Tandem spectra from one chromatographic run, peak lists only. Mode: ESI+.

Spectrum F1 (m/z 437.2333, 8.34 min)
Mz = 435.2135 abundance = 152
Mz = 435.7217 abundance = 48
Mz = 437.2331 abundance = 999

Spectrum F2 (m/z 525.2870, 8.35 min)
Mz = 270.3059 abundance = 41
Mz = 282.2428 abundance = 63
Mz = 301.2051 abundance = 49
Mz = 322.0753 abundance = 51
Mz = 387.3354 abundance = 53
Mz = 467.2595 abundance = 39
Mz = 481.4110 abundance = 51
Mz = 485.3746 abundance = 59
Mz = 522.3273 abundance = 41
Mz = 522.4913 abundance = 75
Mz = 522.6033 abundance = 135
Mz = 523.2882 abundance = 167
Mz = 523.5021 abundance = 55
Mz = 523.6052 abundance = 149
Mz = 525.2876 abundance = 999

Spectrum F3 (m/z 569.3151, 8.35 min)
Mz = 82.0770 abundance = 62
Mz = 105.0802 abundance = 83
Mz = 123.1217 abundance = 75
Mz = 172.0687 abundance = 99
Mz = 217.1171 abundance = 60
Mz = 226.9563 abundance = 55
Mz = 248.1817 abundance = 60
Mz = 288.1956 abundance = 99
Mz = 311.2997 abundance = 55
Mz = 368.2330 abundance = 49
Mz = 379.2119 abundance = 78
Mz = 482.2505 abundance = 55
Mz = 487.2606 abundance = 81
Mz = 537.5430 abundance = 96
Mz = 566.2916 abundance = 57
Mz = 567.3488 abundance = 55
Mz = 569.3083 abundance = 999

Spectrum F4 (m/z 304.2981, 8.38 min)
Mz = 69.0743 abundance = 119
Mz = 91.0542 abundance = 317
Mz = 147.0643 abundance = 139
Mz = 162.0605 abundance = 153
Mz = 175.0542 abundance = 143
Mz = 212.2366 abundance = 999
Mz = 213.2397 abundance = 297
Mz = 215.0844 abundance = 139
Mz = 216.0577 abundance = 143
Mz = 232.1234 abundance = 114
Mz = 259.1868 abundance = 148
Mz = 275.1462 abundance = 158
Mz = 286.1981 abundance = 178
Mz = 301.1949 abundance = 134
Mz = 302.2468 abundance = 104

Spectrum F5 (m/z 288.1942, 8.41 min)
Mz = 146.0524 abundance = 39
Mz = 147.0658 abundance = 97
Mz = 148.0746 abundance = 24
Mz = 158.0683 abundance = 21
Mz = 159.0600 abundance = 19
Mz = 172.0740 abundance = 28
Mz = 174.0515 abundance = 81
Mz = 175.0604 abundance = 359
Mz = 176.0580 abundance = 35
Mz = 184.0682 abundance = 16
Mz = 186.0549 abundance = 415
Mz = 188.0662 abundance = 107
Mz = 189.0654 abundance = 27
Mz = 195.1522 abundance = 17
Mz = 200.0700 abundance = 52
Mz = 200.8424 abundance = 17
Mz = 201.0914 abundance = 34
Mz = 202.0896 abundance = 42
Mz = 203.0862 abundance = 23
Mz = 214.0846 abundance = 20
Mz = 240.1342 abundance = 19
Mz = 240.2388 abundance = 34
Mz = 244.1313 abundance = 16
Mz = 286.1799 abundance = 541
Mz = 288.1930 abundance = 999

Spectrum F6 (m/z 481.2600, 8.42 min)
Mz = 216.9198 abundance = 65
Mz = 276.1188 abundance = 44
Mz = 282.0819 abundance = 42
Mz = 287.1467 abundance = 40
Mz = 298.2695 abundance = 67
Mz = 479.2963 abundance = 85
Mz = 481.2582 abundance = 999

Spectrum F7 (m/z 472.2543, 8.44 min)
Mz = 116.0205 abundance = 75
Mz = 133.0825 abundance = 145
Mz = 174.1066 abundance = 75
Mz = 189.1622 abundance = 90
Mz = 199.1351 abundance = 157
Mz = 228.9389 abundance = 106
Mz = 233.1145 abundance = 79
Mz = 309.2006 abundance = 118
Mz = 397.4366 abundance = 114
Mz = 435.3545 abundance = 83
Mz = 444.2302 abundance = 106
Mz = 453.3562 abundance = 98
Mz = 457.0165 abundance = 114
Mz = 469.3862 abundance = 98
Mz = 469.8460 abundance = 98
Mz = 470.4821 abundance = 94
Mz = 472.2535 abundance = 999

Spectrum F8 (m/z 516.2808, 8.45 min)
Mz = 144.0726 abundance = 57
Mz = 145.1072 abundance = 54
Mz = 158.9673 abundance = 54
Mz = 164.1196 abundance = 59
Mz = 166.0934 abundance = 85
Mz = 172.0940 abundance = 52
Mz = 175.9534 abundance = 48
Mz = 199.0901 abundance = 42
Mz = 221.1368 abundance = 46
Mz = 241.0344 abundance = 61
Mz = 289.1953 abundance = 91
Mz = 362.1916 abundance = 79
Mz = 367.2800 abundance = 54
Mz = 396.4334 abundance = 38
Mz = 408.2596 abundance = 61
Mz = 475.3950 abundance = 36
Mz = 476.4317 abundance = 42
Mz = 476.7935 abundance = 50
Mz = 480.7544 abundance = 40
Mz = 488.2465 abundance = 38
Mz = 489.2611 abundance = 61
Mz = 497.4015 abundance = 57
Mz = 513.4148 abundance = 42
Mz = 514.4620 abundance = 54
Mz = 516.2823 abundance = 999

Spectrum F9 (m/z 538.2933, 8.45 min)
Mz = 85.9973 abundance = 88
Mz = 89.0621 abundance = 79
Mz = 175.0920 abundance = 102
Mz = 185.0470 abundance = 105
Mz = 186.0803 abundance = 79
Mz = 211.1017 abundance = 85
Mz = 258.1509 abundance = 82
Mz = 270.9747 abundance = 77
Mz = 281.3015 abundance = 94
Mz = 282.2859 abundance = 187
Mz = 309.1782 abundance = 60
Mz = 310.1204 abundance = 77
Mz = 350.7591 abundance = 82
Mz = 357.1869 abundance = 60
Mz = 436.2328 abundance = 102
Mz = 481.2645 abundance = 105
Mz = 494.2648 abundance = 77
Mz = 495.3609 abundance = 65
Mz = 497.4165 abundance = 57
Mz = 518.4600 abundance = 60
Mz = 525.2892 abundance = 57
Mz = 530.2533 abundance = 88
Mz = 534.3415 abundance = 74
Mz = 535.2787 abundance = 88
Mz = 535.4471 abundance = 77
Mz = 536.5096 abundance = 57
Mz = 536.6277 abundance = 57
Mz = 538.2953 abundance = 999

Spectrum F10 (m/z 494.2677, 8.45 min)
Mz = 133.0825 abundance = 88
Mz = 166.0852 abundance = 119
Mz = 177.1074 abundance = 116
Mz = 221.1323 abundance = 72
Mz = 358.3081 abundance = 101
Mz = 389.0815 abundance = 110
Mz = 391.1841 abundance = 91
Mz = 420.2597 abundance = 69
Mz = 428.2288 abundance = 119
Mz = 437.2451 abundance = 179
Mz = 451.2165 abundance = 75
Mz = 455.3148 abundance = 63
Mz = 465.2426 abundance = 116
Mz = 481.2577 abundance = 75
Mz = 491.7598 abundance = 97
Mz = 492.1839 abundance = 63
Mz = 494.2670 abundance = 999

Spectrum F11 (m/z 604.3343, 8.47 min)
Mz = 87.0408 abundance = 27
Mz = 89.0562 abundance = 31
Mz = 107.0694 abundance = 35
Mz = 109.1103 abundance = 33
Mz = 113.0602 abundance = 39
Mz = 122.0985 abundance = 29
Mz = 133.0849 abundance = 62
Mz = 144.0760 abundance = 90
Mz = 166.0853 abundance = 39
Mz = 177.1140 abundance = 110
Mz = 188.1031 abundance = 39
Mz = 222.1524 abundance = 27
Mz = 286.1762 abundance = 29
Mz = 299.2068 abundance = 29
Mz = 304.1222 abundance = 32
Mz = 329.1877 abundance = 42
Mz = 333.9544 abundance = 31
Mz = 429.2982 abundance = 29
Mz = 474.3197 abundance = 31
Mz = 493.2596 abundance = 31
Mz = 507.2809 abundance = 62
Mz = 538.2980 abundance = 28
Mz = 563.2653 abundance = 33
Mz = 568.6310 abundance = 41
Mz = 581.2858 abundance = 33
Mz = 592.3101 abundance = 35
Mz = 600.7834 abundance = 31
Mz = 604.3394 abundance = 999

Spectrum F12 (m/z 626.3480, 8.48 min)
Mz = 89.0598 abundance = 79
Mz = 99.0412 abundance = 57
Mz = 133.0816 abundance = 93
Mz = 134.0788 abundance = 43
Mz = 144.0764 abundance = 92
Mz = 166.0922 abundance = 53
Mz = 177.1137 abundance = 253
Mz = 178.1106 abundance = 47
Mz = 199.0903 abundance = 46
Mz = 216.9016 abundance = 47
Mz = 221.1360 abundance = 69
Mz = 248.8654 abundance = 42
Mz = 267.2525 abundance = 62
Mz = 299.9349 abundance = 75
Mz = 311.2943 abundance = 128
Mz = 314.2312 abundance = 49
Mz = 347.1635 abundance = 47
Mz = 354.8900 abundance = 40
Mz = 355.1783 abundance = 49
Mz = 486.5864 abundance = 47
Mz = 517.8511 abundance = 42
Mz = 525.2897 abundance = 42
Mz = 560.3171 abundance = 43
Mz = 572.4219 abundance = 57
Mz = 582.8236 abundance = 59
Mz = 612.3959 abundance = 59
Mz = 624.5221 abundance = 40
Mz = 626.3533 abundance = 999

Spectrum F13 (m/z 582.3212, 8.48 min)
Mz = 89.0605 abundance = 172
Mz = 97.9848 abundance = 70
Mz = 133.0856 abundance = 100
Mz = 158.9514 abundance = 48
Mz = 166.0935 abundance = 126
Mz = 175.1006 abundance = 76
Mz = 177.1061 abundance = 209
Mz = 188.1031 abundance = 72
Mz = 216.9297 abundance = 61
Mz = 243.1271 abundance = 63
Mz = 283.2722 abundance = 50
Mz = 286.1978 abundance = 76
Mz = 299.3391 abundance = 52
Mz = 312.2976 abundance = 50
Mz = 321.1158 abundance = 50
Mz = 337.1888 abundance = 54
Mz = 344.2599 abundance = 52
Mz = 428.2292 abundance = 61
Mz = 435.2219 abundance = 56
Mz = 449.2018 abundance = 52
Mz = 495.2293 abundance = 67
Mz = 507.2592 abundance = 50
Mz = 547.2972 abundance = 72
Mz = 549.3121 abundance = 56
Mz = 551.9446 abundance = 76
Mz = 561.9666 abundance = 70
Mz = 578.7682 abundance = 87
Mz = 582.3240 abundance = 999

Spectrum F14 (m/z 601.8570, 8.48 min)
Mz = 89.0599 abundance = 562
Mz = 133.0989 abundance = 437
Mz = 144.0760 abundance = 416
Mz = 155.0620 abundance = 260
Mz = 166.0907 abundance = 697
Mz = 177.1118 abundance = 999
Mz = 188.1031 abundance = 749
Mz = 199.1263 abundance = 437
Mz = 221.1341 abundance = 593
Mz = 223.1510 abundance = 312
Mz = 255.2406 abundance = 219
Mz = 283.1650 abundance = 260
Mz = 288.1962 abundance = 291
Mz = 311.2927 abundance = 687
Mz = 349.1854 abundance = 323
Mz = 363.1388 abundance = 302
Mz = 437.2136 abundance = 385
Mz = 449.2288 abundance = 281
Mz = 463.2517 abundance = 229
Mz = 494.2369 abundance = 229
Mz = 511.3733 abundance = 270
Mz = 560.8000 abundance = 312
Mz = 563.2631 abundance = 541
Mz = 567.7953 abundance = 229
Mz = 593.7537 abundance = 302
Mz = 598.3287 abundance = 853
Mz = 599.3348 abundance = 468
Mz = 600.3165 abundance = 333

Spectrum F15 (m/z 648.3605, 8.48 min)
Mz = 133.0867 abundance = 69
Mz = 144.0766 abundance = 37
Mz = 166.0894 abundance = 127
Mz = 177.1115 abundance = 220
Mz = 188.1026 abundance = 53
Mz = 221.1370 abundance = 88
Mz = 227.1200 abundance = 38
Mz = 232.1329 abundance = 38
Mz = 242.9217 abundance = 35
Mz = 243.1271 abundance = 39
Mz = 283.1670 abundance = 59
Mz = 303.1337 abundance = 52
Mz = 311.2947 abundance = 93
Mz = 312.3134 abundance = 37
Mz = 313.2715 abundance = 39
Mz = 331.1647 abundance = 59
Mz = 350.1747 abundance = 35
Mz = 419.2284 abundance = 38
Mz = 503.2562 abundance = 48
Mz = 509.2854 abundance = 38
Mz = 525.2841 abundance = 66
Mz = 582.7979 abundance = 49
Mz = 602.0922 abundance = 49
Mz = 611.3154 abundance = 35
Mz = 613.3427 abundance = 37
Mz = 644.7053 abundance = 40
Mz = 644.8185 abundance = 52
Mz = 648.3660 abundance = 999

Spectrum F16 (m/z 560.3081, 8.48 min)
Mz = 89.0622 abundance = 96
Mz = 133.0900 abundance = 72
Mz = 144.0803 abundance = 230
Mz = 145.0920 abundance = 93
Mz = 158.9594 abundance = 126
Mz = 166.0935 abundance = 111
Mz = 177.1100 abundance = 93
Mz = 185.1426 abundance = 60
Mz = 239.0792 abundance = 63
Mz = 243.1073 abundance = 87
Mz = 281.3018 abundance = 84
Mz = 287.1475 abundance = 66
Mz = 288.1529 abundance = 144
Mz = 311.3116 abundance = 69
Mz = 315.1811 abundance = 78
Mz = 368.0503 abundance = 90
Mz = 400.2375 abundance = 96
Mz = 405.2005 abundance = 84
Mz = 424.2418 abundance = 57
Mz = 481.2581 abundance = 81
Mz = 519.4625 abundance = 81
Mz = 537.6032 abundance = 108
Mz = 543.0853 abundance = 108
Mz = 552.7086 abundance = 63
Mz = 553.3018 abundance = 72
Mz = 557.7668 abundance = 126
Mz = 558.2670 abundance = 84
Mz = 560.3107 abundance = 999

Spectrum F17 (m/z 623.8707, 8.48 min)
Mz = 89.0646 abundance = 403
Mz = 133.0861 abundance = 537
Mz = 144.0788 abundance = 999
Mz = 166.0899 abundance = 544
Mz = 175.0922 abundance = 186
Mz = 177.1094 abundance = 403
Mz = 179.1128 abundance = 239
Mz = 188.1058 abundance = 492
Mz = 210.1121 abundance = 320
Mz = 217.1081 abundance = 306
Mz = 283.2079 abundance = 231
Mz = 288.2035 abundance = 313
Mz = 305.1568 abundance = 216
Mz = 311.2936 abundance = 298
Mz = 341.2154 abundance = 231
Mz = 349.1735 abundance = 186
Mz = 393.2167 abundance = 216
Mz = 430.0513 abundance = 268
Mz = 504.4923 abundance = 224
Mz = 540.3704 abundance = 209
Mz = 576.6387 abundance = 276
Mz = 582.3467 abundance = 291
Mz = 590.7908 abundance = 239
Mz = 600.1231 abundance = 216
Mz = 619.8636 abundance = 201
Mz = 620.3718 abundance = 686
Mz = 620.8433 abundance = 455
Mz = 621.4111 abundance = 246

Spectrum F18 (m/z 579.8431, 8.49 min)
Mz = 89.0622 abundance = 402
Mz = 129.1054 abundance = 467
Mz = 144.0775 abundance = 947
Mz = 154.0952 abundance = 337
Mz = 166.0853 abundance = 467
Mz = 177.1016 abundance = 999
Mz = 232.1232 abundance = 558
Mz = 235.0554 abundance = 480
Mz = 243.1172 abundance = 285
Mz = 283.2615 abundance = 350
Mz = 287.1475 abundance = 389
Mz = 296.2811 abundance = 272
Mz = 311.2821 abundance = 661
Mz = 372.1582 abundance = 285
Mz = 435.2352 abundance = 506
Mz = 437.2322 abundance = 467
Mz = 449.9045 abundance = 389
Mz = 481.2581 abundance = 545
Mz = 523.7715 abundance = 298
Mz = 525.2897 abundance = 441
Mz = 536.4067 abundance = 337
Mz = 553.3081 abundance = 311
Mz = 575.8278 abundance = 519
Mz = 576.3234 abundance = 324
Mz = 576.6443 abundance = 636
Mz = 576.9708 abundance = 700
Mz = 577.3380 abundance = 480
Mz = 578.2930 abundance = 311

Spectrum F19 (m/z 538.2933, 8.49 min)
Mz = 89.0601 abundance = 85
Mz = 133.0826 abundance = 114
Mz = 167.0890 abundance = 104
Mz = 180.0524 abundance = 124
Mz = 186.0543 abundance = 104
Mz = 188.1118 abundance = 104
Mz = 277.8168 abundance = 130
Mz = 282.2999 abundance = 91
Mz = 283.3152 abundance = 81
Mz = 306.8851 abundance = 75
Mz = 310.1543 abundance = 68
Mz = 318.7899 abundance = 62
Mz = 343.1019 abundance = 98
Mz = 359.1777 abundance = 62
Mz = 362.2647 abundance = 114
Mz = 375.2140 abundance = 117
Mz = 391.1340 abundance = 65
Mz = 435.9137 abundance = 120
Mz = 475.2502 abundance = 98
Mz = 498.2837 abundance = 85
Mz = 498.4062 abundance = 75
Mz = 513.2921 abundance = 62
Mz = 513.6099 abundance = 228
Mz = 536.4067 abundance = 78
Mz = 538.2937 abundance = 999

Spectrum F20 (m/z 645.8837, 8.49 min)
Mz = 89.0708 abundance = 377
Mz = 133.0832 abundance = 575
Mz = 134.0845 abundance = 283
Mz = 144.0746 abundance = 999
Mz = 155.1017 abundance = 302
Mz = 166.0901 abundance = 942
Mz = 175.0922 abundance = 339
Mz = 177.1072 abundance = 452
Mz = 188.0903 abundance = 490
Mz = 219.2076 abundance = 302
Mz = 265.1829 abundance = 254
Mz = 283.1734 abundance = 311
Mz = 285.2497 abundance = 320
Mz = 303.1447 abundance = 386
Mz = 311.2865 abundance = 613
Mz = 312.3021 abundance = 283
Mz = 371.1629 abundance = 434
Mz = 391.1970 abundance = 283
Mz = 393.2167 abundance = 302
Mz = 437.2322 abundance = 264
Mz = 528.9629 abundance = 283
Mz = 604.3151 abundance = 405
Mz = 604.8010 abundance = 302
Mz = 613.3269 abundance = 264
Mz = 619.3242 abundance = 283
Mz = 641.8762 abundance = 273
Mz = 642.8696 abundance = 547
Mz = 643.8316 abundance = 339

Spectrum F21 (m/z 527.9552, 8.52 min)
Mz = 144.0805 abundance = 124
Mz = 162.0443 abundance = 67
Mz = 166.0855 abundance = 89
Mz = 166.9903 abundance = 63
Mz = 177.1139 abundance = 65
Mz = 199.0905 abundance = 54
Mz = 210.1124 abundance = 59
Mz = 221.1323 abundance = 80
Mz = 230.1272 abundance = 56
Mz = 281.0028 abundance = 52
Mz = 287.2451 abundance = 78
Mz = 309.1676 abundance = 89
Mz = 354.1943 abundance = 59
Mz = 375.2021 abundance = 69
Mz = 421.2542 abundance = 69
Mz = 437.2460 abundance = 115
Mz = 463.2522 abundance = 50
Mz = 484.2697 abundance = 61
Mz = 485.3785 abundance = 52
Mz = 493.2460 abundance = 59
Mz = 498.5974 abundance = 69
Mz = 508.6101 abundance = 67
Mz = 508.9839 abundance = 54
Mz = 515.3020 abundance = 65
Mz = 524.2828 abundance = 63
Mz = 525.2906 abundance = 468
Mz = 526.2941 abundance = 115
Mz = 527.9518 abundance = 999

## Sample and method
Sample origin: Pseudomonas aeruginosa
Instrument: microTOF LC
Strain: PA14
Extract: ethyl acetate/methanol
Genotype: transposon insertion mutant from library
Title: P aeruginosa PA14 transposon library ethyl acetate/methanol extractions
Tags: proteomics
